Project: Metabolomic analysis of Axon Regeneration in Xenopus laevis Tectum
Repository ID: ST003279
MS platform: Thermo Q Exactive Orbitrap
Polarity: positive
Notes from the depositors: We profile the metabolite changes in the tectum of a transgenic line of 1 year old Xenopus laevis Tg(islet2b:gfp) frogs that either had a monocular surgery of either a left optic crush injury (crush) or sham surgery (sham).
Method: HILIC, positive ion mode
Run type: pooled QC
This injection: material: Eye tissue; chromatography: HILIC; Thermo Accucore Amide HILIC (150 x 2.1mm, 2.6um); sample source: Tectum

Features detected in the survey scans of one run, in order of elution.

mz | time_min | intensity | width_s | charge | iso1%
371.0905 | 0.48 | 3.8e4 | 8 | - | -
140.0677 | 0.48 | 3.7e4 | 4 | - | -
165.1380 | 0.48 | 3.6e4 | 9 | - | -
120.0805 | 0.48 | 3.6e4 | 6 | - | -
193.1805 | 0.48 | 3.6e4 | 4 | - | -
148.1326 | 0.48 | 3.5e4 | 4 | - | -
141.1017 | 0.48 | 3.5e4 | 4 | - | -
368.3505 | 0.48 | 3.5e4 | 8 | - | -
356.3142 | 0.48 | 3.5e4 | 8 | - | -
156.0415 | 0.48 | 3.2e4 | 4 | - | -
228.2313 | 0.48 | 3.1e4 | 4 | - | -
172.1689 | 0.48 | 3.1e4 | 4 | - | -
709.4896 | 0.48 | 3.1e4 | 8 | - | -
205.0785 | 0.48 | 3.0e4 | 9 | - | -
425.2853 | 0.48 | 3.0e4 | 4 | - | -
499.2199 | 0.48 | 3.0e4 | 8 | - | -
148.0962 | 0.48 | 2.9e4 | 4 | - | -
143.1174 | 0.48 | 2.7e4 | 5 | - | -
222.1691 | 0.48 | 2.7e4 | 10 | - | -
387.0853 | 0.48 | 2.7e4 | 8 | - | -
240.9659 | 0.48 | 2.6e4 | 8 | - | -
336.2728 | 0.48 | 2.5e4 | 20 | - | -
162.1270 | 0.48 | 2.5e4 | 9 | - | -
259.1142 | 0.48 | 2.5e4 | 4 | - | -
254.2830 | 0.48 | 2.5e4 | 9 | - | -
158.9634 | 0.48 | 2.4e4 | 6 | - | -
200.1999 | 0.48 | 2.4e4 | 6 | - | -
263.0877 | 0.59 | 3.8e5 | 9 | 1 | 18
154.1332 | 0.59 | 3.6e5 | 9 | - | -
300.3246 | 0.59 | 3.6e5 | 6 | 1 | 18
233.2002 | 0.59 | 3.5e5 | 9 | - | -
144.9815 | 0.59 | 3.5e5 | 4 | - | -
125.1070 | 0.59 | 2.8e5 | 9 | - | -
127.1226 | 0.59 | 2.8e5 | 6 | - | -
346.3088 | 0.59 | 2.8e5 | 9 | 1 | 23
153.1380 | 0.59 | 2.6e5 | 6 | 1 | 9
365.1554 | 0.59 | 2.2e5 | 6 | 1 | 15
132.1014 | 0.59 | 2.2e5 | 6 | - | -
318.2907 | 0.59 | 2.2e5 | 9 | 1 | 21
409.1814 | 0.59 | 1.9e5 | 6 | 1 | 20
321.1294 | 0.59 | 1.9e5 | 6 | - | -
118.0860 | 0.59 | 1.8e5 | 9 | - | -
155.1438 | 0.59 | 1.5e5 | 6 | - | -
146.9797 | 0.59 | 1.5e5 | 4 | - | -
277.1128 | 0.59 | 1.4e5 | 9 | - | -
155.1285 | 0.59 | 1.3e5 | 9 | - | -
228.2676 | 0.59 | 1.3e5 | 9 | 1 | 15
141.1380 | 0.59 | 1.2e5 | 9 | - | -
453.2073 | 0.59 | 1.2e5 | 6 | 1 | 27
148.9928 | 0.59 | 1.2e5 | 6 | - | -
318.2777 | 0.59 | 1.2e5 | 9 | 1 | 26
348.3244 | 0.59 | 1.1e5 | 15 | - | -
326.3765 | 0.59 | 1.1e5 | 6 | 1 | 21
488.3559 | 0.59 | 1.1e5 | 20 | 1 | 32
182.1896 | 0.59 | 1.1e5 | 9 | - | -
277.1036 | 0.59 | 1.0e5 | 6 | - | -
242.2830 | 0.59 | 1.0e5 | 6 | - | -
368.4233 | 0.59 | 1.0e5 | 9 | 1 | 26
121.9741 | 0.59 | 9.7e4 | 4 | - | -
147.1202 | 0.59 | 9.5e4 | 5 | - | -
130.1586 | 0.59 | 9.5e4 | 9 | - | -
698.4211 | 0.59 | 8.8e4 | 38 | - | -
129.1382 | 0.59 | 8.7e4 | 6 | - | -
374.3399 | 0.59 | 8.5e4 | 9 | 1 | 25
388.3918 | 0.59 | 7.7e4 | 9 | - | -
129.1018 | 0.59 | 7.4e4 | 9 | - | -
312.2881 | 0.59 | 7.1e4 | 6 | - | -
91.0543 | 0.59 | 7.1e4 | 5 | - | -
208.1170 | 0.59 | 6.9e4 | 4 | - | -
270.2779 | 0.59 | 6.7e4 | 9 | - | -
353.1841 | 0.59 | 6.7e4 | 9 | - | -
255.1555 | 0.59 | 6.5e4 | 9 | - | -
296.2933 | 0.59 | 6.5e4 | 6 | - | -
202.1793 | 0.59 | 6.3e4 | 9 | - | -
251.1841 | 0.59 | 6.0e4 | 6 | - | -
150.1271 | 0.59 | 5.7e4 | 6 | - | -
160.1325 | 0.59 | 5.7e4 | 6 | - | -
285.3268 | 0.59 | 5.6e4 | 6 | - | -
340.3194 | 0.59 | 5.4e4 | 6 | - | -
233.0775 | 0.59 | 5.4e4 | 4 | - | -
330.3138 | 0.59 | 5.4e4 | 5 | - | -
171.1484 | 0.59 | 5.1e4 | 9 | - | -
122.0961 | 0.59 | 5.0e4 | 6 | - | -
567.3464 | 0.59 | 4.9e4 | 38 | - | -
366.2904 | 0.59 | 4.9e4 | 9 | - | -
270.3141 | 0.59 | 4.8e4 | 9 | - | -
312.3610 | 0.59 | 4.7e4 | 9 | - | -
302.2829 | 0.59 | 4.6e4 | 6 | - | -
193.1804 | 0.59 | 4.5e4 | 5 | - | -
169.1328 | 0.59 | 4.5e4 | 7 | - | -
188.1637 | 0.59 | 4.3e4 | 6 | - | -
301.0737 | 0.59 | 4.1e4 | 6 | - | -
174.1481 | 0.59 | 4.1e4 | 6 | - | -
148.1325 | 0.59 | 4.0e4 | 6 | - | -
172.9790 | 0.59 | 4.0e4 | 6 | - | -
119.0851 | 0.59 | 3.9e4 | 6 | - | -
183.1485 | 0.59 | 3.8e4 | 6 | - | -
356.3142 | 0.59 | 3.8e4 | 7 | - | -
665.4634 | 0.59 | 3.6e4 | 20 | - | -
165.1380 | 0.59 | 3.6e4 | 9 | - | -
303.1401 | 0.59 | 3.6e4 | 9 | - | -
169.1692 | 0.59 | 3.6e4 | 9 | - | -
786.4731 | 0.59 | 3.3e4 | 9 | 1 | 44
141.1016 | 0.59 | 3.3e4 | 9 | - | -
347.1659 | 0.59 | 3.3e4 | 9 | - | -
228.2312 | 0.59 | 3.3e4 | 6 | - | -
186.1844 | 0.59 | 3.2e4 | 5 | - | -
258.2778 | 0.59 | 3.2e4 | 9 | - | -
524.3139 | 0.59 | 3.2e4 | 39 | - | -
655.3786 | 0.59 | 3.0e4 | 8 | - | -
144.1377 | 0.59 | 3.0e4 | 9 | - | -
181.1328 | 0.59 | 2.9e4 | 7 | - | -
585.2854 | 0.59 | 2.9e4 | 7 | - | -
143.1173 | 0.59 | 2.9e4 | 9 | - | -
170.1645 | 0.59 | 2.8e4 | 9 | - | -
120.0805 | 0.59 | 2.7e4 | 9 | - | -
309.2255 | 0.59 | 2.6e4 | 9 | - | -
71.0819 | 0.59 | 2.5e4 | 9 | - | -
465.2591 | 0.59 | 2.5e4 | 12 | - | -
148.0962 | 0.59 | 2.5e4 | 6 | - | -
134.0958 | 0.59 | 2.4e4 | 6 | - | -
111.0915 | 0.61 | 2.7e5 | 9 | - | -
102.1277 | 0.61 | 2.7e5 | 5 | - | -
342.3349 | 0.61 | 2.3e5 | 5 | 1 | 24
203.1745 | 0.61 | 2.3e5 | 5 | 1 | 11
95.0605 | 0.61 | 2.1e5 | 4 | - | -
103.0947 | 0.61 | 1.9e5 | 4 | - | -
116.1068 | 0.61 | 1.9e5 | 5 | - | -
123.0788 | 0.61 | 1.1e5 | 5 | - | -
126.1273 | 0.61 | 1.1e5 | 6 | - | -
97.0761 | 0.61 | 1.1e5 | 5 | - | -
107.9667 | 0.61 | 1.0e5 | 5 | - | -
90.9768 | 0.61 | 9.6e4 | 5 | - | -
100.1121 | 0.61 | 8.9e4 | 6 | - | -
101.1074 | 0.61 | 8.6e4 | 5 | - | -
597.3370 | 0.61 | 8.5e4 | 5 | 1 | 39
105.1039 | 0.61 | 7.8e4 | 5 | - | -
631.2979 | 0.61 | 7.6e4 | 5 | 1 | 32
553.3109 | 0.61 | 7.5e4 | 5 | 1 | 31
587.2718 | 0.61 | 7.2e4 | 5 | 1 | 33
641.3631 | 0.61 | 6.9e4 | 5 | 1 | 45
497.2334 | 0.61 | 6.8e4 | 5 | 1 | 23
104.9922 | 0.61 | 6.6e4 | 5 | - | -
94.0652 | 0.61 | 5.8e4 | 8 | - | -
80.9481 | 0.61 | 5.3e4 | 6 | - | -
158.1533 | 0.61 | 5.0e4 | 9 | - | -
509.2852 | 0.61 | 5.0e4 | 5 | - | -
675.3240 | 0.61 | 4.9e4 | 5 | 1 | 41
114.1275 | 0.61 | 4.8e4 | 6 | - | -
541.2594 | 0.61 | 4.8e4 | 5 | - | -
685.3892 | 0.61 | 4.7e4 | 5 | 1 | 38
543.2460 | 0.61 | 4.7e4 | 5 | - | -
371.0905 | 0.61 | 4.4e4 | 9 | - | -
108.0807 | 0.61 | 4.4e4 | 5 | - | -
117.1020 | 0.61 | 4.1e4 | 7 | - | -
368.3504 | 0.61 | 3.5e4 | 6 | - | -
719.3499 | 0.61 | 3.5e4 | 5 | - | -
136.1115 | 0.61 | 3.4e4 | 6 | - | -
611.3529 | 0.61 | 3.2e4 | 5 | - | -
567.3271 | 0.61 | 3.1e4 | 7 | - | -
729.4148 | 0.61 | 3.0e4 | 6 | - | -
106.0862 | 0.61 | 2.6e4 | 9 | - | -
280.2986 | 0.61 | 2.6e4 | 11 | - | -
763.3759 | 0.61 | 2.6e4 | 9 | - | -
699.4044 | 0.61 | 2.6e4 | 9 | - | -
116.1432 | 0.61 | 2.5e4 | 9 | - | -
81.0450 | 0.63 | 1.2e5 | 6 | - | -
69.0452 | 0.63 | 9.4e4 | 8 | - | -
89.1156 | 0.63 | 7.4e4 | 8 | - | -
73.0764 | 0.63 | 5.0e4 | 10 | - | -
167.1511 | 0.63 | 3.5e4 | 10 | - | -
90.0915 | 0.63 | 3.2e4 | 10 | - | -
284.3405 | 0.63 | 2.7e4 | 8 | - | -
85.0763 | 0.63 | 2.4e4 | 9 | - | -
79.9901 | 0.68 | 2.6e5 | 4 | - | -
104.1093 | 0.68 | 1.1e5 | 6 | - | -
106.0457 | 0.68 | 7.3e4 | 4 | - | -
205.0785 | 0.71 | 1.1e5 | 3 | - | -
107.9667 | 0.78 | 4.2e4 | 8 | - | -
708.5082 | 0.79 | 3.6e4 | 9 | 1 | 41
449.3467 | 0.79 | 2.6e4 | 12 | - | -
144.9816 | 0.85 | 3.1e5 | 4 | - | -
393.2842 | 0.85 | 2.5e5 | 8 | 1 | 23
118.1225 | 0.85 | 1.8e5 | 4 | - | -
365.1556 | 0.85 | 1.6e5 | 4 | - | -
421.3154 | 0.85 | 1.5e5 | 7 | 1 | 25
127.1226 | 0.85 | 1.4e5 | 4 | - | -
146.9797 | 0.85 | 1.4e5 | 4 | - | -
153.1380 | 0.85 | 1.4e5 | 4 | - | -
409.1816 | 0.85 | 1.3e5 | 4 | - | -
321.1296 | 0.85 | 1.3e5 | 4 | - | -
299.1200 | 0.85 | 1.0e5 | 4 | 1 | 17
453.2076 | 0.85 | 1.0e5 | 4 | - | -
460.2672 | 0.85 | 9.7e4 | 5 | 1 | 32
132.1015 | 0.85 | 9.3e4 | 4 | - | -
118.0861 | 0.85 | 9.2e4 | 4 | - | -
155.1439 | 0.85 | 8.8e4 | 4 | - | -
155.1285 | 0.85 | 8.7e4 | 4 | - | -
116.1068 | 0.85 | 8.0e4 | 4 | - | -
277.1037 | 0.85 | 7.8e4 | 4 | - | -
